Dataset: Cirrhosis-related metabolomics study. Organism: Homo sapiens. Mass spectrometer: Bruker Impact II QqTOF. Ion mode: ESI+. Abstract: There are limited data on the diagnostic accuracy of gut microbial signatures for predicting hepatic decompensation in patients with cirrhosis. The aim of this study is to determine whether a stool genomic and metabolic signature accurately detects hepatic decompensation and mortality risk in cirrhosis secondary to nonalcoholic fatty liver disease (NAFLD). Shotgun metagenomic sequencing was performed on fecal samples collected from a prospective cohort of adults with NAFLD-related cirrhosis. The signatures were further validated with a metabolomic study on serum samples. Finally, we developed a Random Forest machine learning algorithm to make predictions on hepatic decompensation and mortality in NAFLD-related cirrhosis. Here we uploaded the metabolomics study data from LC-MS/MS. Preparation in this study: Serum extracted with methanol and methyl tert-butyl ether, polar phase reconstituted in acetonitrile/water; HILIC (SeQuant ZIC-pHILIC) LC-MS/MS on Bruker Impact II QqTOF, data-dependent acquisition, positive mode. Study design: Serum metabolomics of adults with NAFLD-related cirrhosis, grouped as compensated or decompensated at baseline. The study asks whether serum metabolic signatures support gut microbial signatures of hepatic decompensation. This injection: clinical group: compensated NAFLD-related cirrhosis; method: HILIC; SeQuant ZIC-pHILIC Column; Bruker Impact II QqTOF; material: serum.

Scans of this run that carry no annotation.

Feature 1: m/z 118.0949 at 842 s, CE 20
dominant, over 40%: m/z 118.0900

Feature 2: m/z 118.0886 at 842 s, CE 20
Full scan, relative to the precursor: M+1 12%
dominant, over 40%: m/z 118.0907

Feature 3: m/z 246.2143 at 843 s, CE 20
dominant, over 40%: m/z 246.2123
intermediate, 10 to 40%: m/z 88.0790,228.1988

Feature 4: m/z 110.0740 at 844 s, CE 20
dominant, over 40%: m/z 82.0557

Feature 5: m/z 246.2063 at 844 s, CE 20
dominant, over 40%: m/z 88.0782

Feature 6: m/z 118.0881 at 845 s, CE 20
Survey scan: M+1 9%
dominant, over 40%: m/z 118.0902

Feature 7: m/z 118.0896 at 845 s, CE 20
dominant, over 40%: m/z 118.0907

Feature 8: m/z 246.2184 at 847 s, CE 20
dominant, over 40%: m/z 88.0782

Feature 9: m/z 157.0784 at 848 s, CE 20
dominant, over 40%: m/z 110.0751
intermediate, 10 to 40%: m/z 83.0634,93.0483
minor, up to 10%: m/z 82.0555,95.0633,98.9787,111.0782

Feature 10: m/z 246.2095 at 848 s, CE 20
dominant, over 40%: m/z 246.2109
intermediate, 10 to 40%: m/z 88.0786,228.2014

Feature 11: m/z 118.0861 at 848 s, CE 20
dominant, over 40%: m/z 118.0902

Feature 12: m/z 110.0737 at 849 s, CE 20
dominant, over 40%: m/z 82.0552

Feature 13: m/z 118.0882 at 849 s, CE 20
dominant, over 40%: m/z 118.0902

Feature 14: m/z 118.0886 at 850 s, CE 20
dominant, over 40%: m/z 118.0902

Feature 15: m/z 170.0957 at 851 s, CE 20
dominant, over 40%: m/z 95.0643,96.0715,109.0795,170.0964

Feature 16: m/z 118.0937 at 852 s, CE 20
dominant, over 40%: m/z 118.0906

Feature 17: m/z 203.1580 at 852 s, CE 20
dominant, over 40%: m/z 70.0685

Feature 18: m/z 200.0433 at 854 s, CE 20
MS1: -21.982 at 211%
dominant, over 40%: m/z 70.0676,98.9791,116.0744

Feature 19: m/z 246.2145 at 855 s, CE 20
dominant, over 40%: m/z 246.2116
intermediate, 10 to 40%: m/z 88.0785,106.0898

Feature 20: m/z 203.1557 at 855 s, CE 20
dominant, over 40%: m/z 70.0679,71.0635,116.0737
intermediate, 10 to 40%: m/z 88.0905,203.1559

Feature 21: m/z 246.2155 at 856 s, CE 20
dominant, over 40%: m/z 246.2124
intermediate, 10 to 40%: m/z 88.0787,228.2013

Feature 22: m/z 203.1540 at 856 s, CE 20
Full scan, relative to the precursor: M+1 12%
dominant, over 40%: m/z 70.0680,116.0737,203.1555
intermediate, 10 to 40%: m/z 71.0640

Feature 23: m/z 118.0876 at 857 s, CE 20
dominant, over 40%: m/z 118.0906

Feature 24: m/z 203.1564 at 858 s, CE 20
dominant, over 40%: m/z 70.0679,71.0631,88.0905,116.0746
intermediate, 10 to 40%: m/z 133.1026,158.1340,203.1566

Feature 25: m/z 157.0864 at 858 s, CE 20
dominant, over 40%: m/z 110.0749
intermediate, 10 to 40%: m/z 82.0556,83.0637
minor, up to 10%: m/z 93.0480,95.0642,98.9793,111.0784

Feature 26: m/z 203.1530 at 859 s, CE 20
dominant, over 40%: m/z 70.0682,71.0631,116.0742
intermediate, 10 to 40%: m/z 88.0892,172.1121,203.1550

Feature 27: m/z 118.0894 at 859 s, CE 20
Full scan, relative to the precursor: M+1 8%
dominant, over 40%: m/z 118.0906

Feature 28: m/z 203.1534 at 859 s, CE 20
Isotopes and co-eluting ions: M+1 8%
dominant, over 40%: m/z 70.0678,71.0634,116.0749
intermediate, 10 to 40%: m/z 88.0906,158.1337

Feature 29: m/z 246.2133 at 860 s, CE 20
dominant, over 40%: m/z 246.2112
intermediate, 10 to 40%: m/z 88.0786,228.2018

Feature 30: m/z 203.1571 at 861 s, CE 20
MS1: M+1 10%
dominant, over 40%: m/z 70.0682,71.0634,116.0744,203.1553
intermediate, 10 to 40%: m/z 88.0904,133.1015,158.1326,172.1143

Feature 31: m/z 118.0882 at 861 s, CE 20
dominant, over 40%: m/z 118.0903

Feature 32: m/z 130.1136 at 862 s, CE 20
dominant, over 40%: m/z 71.0633

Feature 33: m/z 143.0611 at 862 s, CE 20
dominant, over 40%: m/z 83.0242

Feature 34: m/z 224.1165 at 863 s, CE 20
dominant, over 40%: m/z 74.0630,206.1070

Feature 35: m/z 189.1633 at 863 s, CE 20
dominant, over 40%: m/z 84.0843

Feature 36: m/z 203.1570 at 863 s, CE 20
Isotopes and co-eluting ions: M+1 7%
dominant, over 40%: m/z 70.0679,71.0633,116.0743,203.1558
intermediate, 10 to 40%: m/z 88.0909,115.0888,133.1013,158.1335,172.1124
minor, up to 10%: m/z 71.0722

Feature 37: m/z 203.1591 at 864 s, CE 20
dominant, over 40%: m/z 70.0682,116.0742,203.1558
intermediate, 10 to 40%: m/z 71.0635,88.0902,115.0894,133.1024,158.1347,172.1133

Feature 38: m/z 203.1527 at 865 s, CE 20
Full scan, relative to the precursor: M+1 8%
dominant, over 40%: m/z 70.0681,71.0636,116.0743
intermediate, 10 to 40%: m/z 88.0905,115.0900,133.1014,158.1328,172.1142,203.1548

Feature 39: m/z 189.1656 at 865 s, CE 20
dominant, over 40%: m/z 84.0841,130.0902

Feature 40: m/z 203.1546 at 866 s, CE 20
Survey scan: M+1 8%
dominant, over 40%: m/z 70.0681,71.0633,116.0748,203.1551
intermediate, 10 to 40%: m/z 88.0899,115.0906,133.0999,158.1341,172.1124

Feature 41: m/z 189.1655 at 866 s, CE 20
dominant, over 40%: m/z 84.0840
intermediate, 10 to 40%: m/z 130.0896

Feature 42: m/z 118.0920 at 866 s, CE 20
dominant, over 40%: m/z 118.0904

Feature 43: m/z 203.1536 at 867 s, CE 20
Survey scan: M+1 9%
dominant, over 40%: m/z 70.0684,71.0632,88.0903,116.0743,203.1558
intermediate, 10 to 40%: m/z 133.1016,158.1337,172.1149

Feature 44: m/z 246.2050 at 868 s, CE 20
dominant, over 40%: m/z 88.0791

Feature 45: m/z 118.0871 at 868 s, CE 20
dominant, over 40%: m/z 118.0903

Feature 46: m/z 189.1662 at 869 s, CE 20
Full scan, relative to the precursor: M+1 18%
dominant, over 40%: m/z 84.0841
intermediate, 10 to 40%: m/z 130.0896,189.1644

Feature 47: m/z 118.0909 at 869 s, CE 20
dominant, over 40%: m/z 118.0903

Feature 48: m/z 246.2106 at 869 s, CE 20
dominant, over 40%: m/z 246.2125
intermediate, 10 to 40%: m/z 88.0791,106.0899

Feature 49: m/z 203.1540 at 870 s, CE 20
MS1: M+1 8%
dominant, over 40%: m/z 70.0682,71.0633,203.1552
intermediate, 10 to 40%: m/z 88.0905,116.0742,158.1343

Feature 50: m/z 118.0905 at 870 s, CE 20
dominant, over 40%: m/z 118.0904

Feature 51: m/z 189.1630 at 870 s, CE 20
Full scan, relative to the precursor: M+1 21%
dominant, over 40%: m/z 84.0842,130.0915
intermediate, 10 to 40%: m/z 189.1640

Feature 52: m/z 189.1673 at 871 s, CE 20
dominant, over 40%: m/z 84.0842,130.0912
intermediate, 10 to 40%: m/z 189.1655

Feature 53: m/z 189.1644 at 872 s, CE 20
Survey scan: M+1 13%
dominant, over 40%: m/z 84.0838,130.0909
intermediate, 10 to 40%: m/z 189.1644

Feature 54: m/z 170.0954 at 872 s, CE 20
dominant, over 40%: m/z 96.0714,170.0977

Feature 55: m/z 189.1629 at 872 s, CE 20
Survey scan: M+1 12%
dominant, over 40%: m/z 84.0839,130.0902
intermediate, 10 to 40%: m/z 189.1664

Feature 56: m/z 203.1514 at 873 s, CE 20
dominant, over 40%: m/z 70.0684,71.0633,116.0745
intermediate, 10 to 40%: m/z 88.0909,133.1010,158.1321,172.1122

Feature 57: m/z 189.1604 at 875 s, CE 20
dominant, over 40%: m/z 84.0837
intermediate, 10 to 40%: m/z 130.0908

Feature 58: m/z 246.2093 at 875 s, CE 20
dominant, over 40%: m/z 246.2126
intermediate, 10 to 40%: m/z 88.0793

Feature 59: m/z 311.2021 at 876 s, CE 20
dominant, over 40%: m/z 311.2076

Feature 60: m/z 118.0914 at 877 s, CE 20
dominant, over 40%: m/z 118.0906

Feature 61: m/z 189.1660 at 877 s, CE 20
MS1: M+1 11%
dominant, over 40%: m/z 84.0842
intermediate, 10 to 40%: m/z 130.0907,189.1638

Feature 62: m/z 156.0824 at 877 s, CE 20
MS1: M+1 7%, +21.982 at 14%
dominant, over 40%: m/z 110.0747
intermediate, 10 to 40%: m/z 82.0557,83.0638,93.0491,95.0637,156.0815
minor, up to 10%: m/z 98.9788

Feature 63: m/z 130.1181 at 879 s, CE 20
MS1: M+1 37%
dominant, over 40%: m/z 71.0637

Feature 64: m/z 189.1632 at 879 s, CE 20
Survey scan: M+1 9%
dominant, over 40%: m/z 84.0843
intermediate, 10 to 40%: m/z 130.0904,189.1635

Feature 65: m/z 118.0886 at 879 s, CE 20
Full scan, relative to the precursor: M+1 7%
dominant, over 40%: m/z 118.0906

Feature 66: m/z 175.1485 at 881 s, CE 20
dominant, over 40%: m/z 84.0838

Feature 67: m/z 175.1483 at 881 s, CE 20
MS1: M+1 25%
dominant, over 40%: m/z 84.0839

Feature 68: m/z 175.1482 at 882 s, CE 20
dominant, over 40%: m/z 84.0840
intermediate, 10 to 40%: m/z 130.0909

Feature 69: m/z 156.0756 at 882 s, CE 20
dominant, over 40%: m/z 110.0753
intermediate, 10 to 40%: m/z 83.0632,93.0491,98.9790
minor, up to 10%: m/z 95.0646,111.0788

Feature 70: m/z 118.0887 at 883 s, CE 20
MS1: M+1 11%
dominant, over 40%: m/z 118.0905

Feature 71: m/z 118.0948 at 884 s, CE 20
dominant, over 40%: m/z 118.0907

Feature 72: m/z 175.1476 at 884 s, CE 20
dominant, over 40%: m/z 84.0839
intermediate, 10 to 40%: m/z 130.0908

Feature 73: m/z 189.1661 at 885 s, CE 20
dominant, over 40%: m/z 84.0841
intermediate, 10 to 40%: m/z 130.0910,189.1652

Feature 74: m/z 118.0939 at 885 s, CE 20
dominant, over 40%: m/z 118.0905
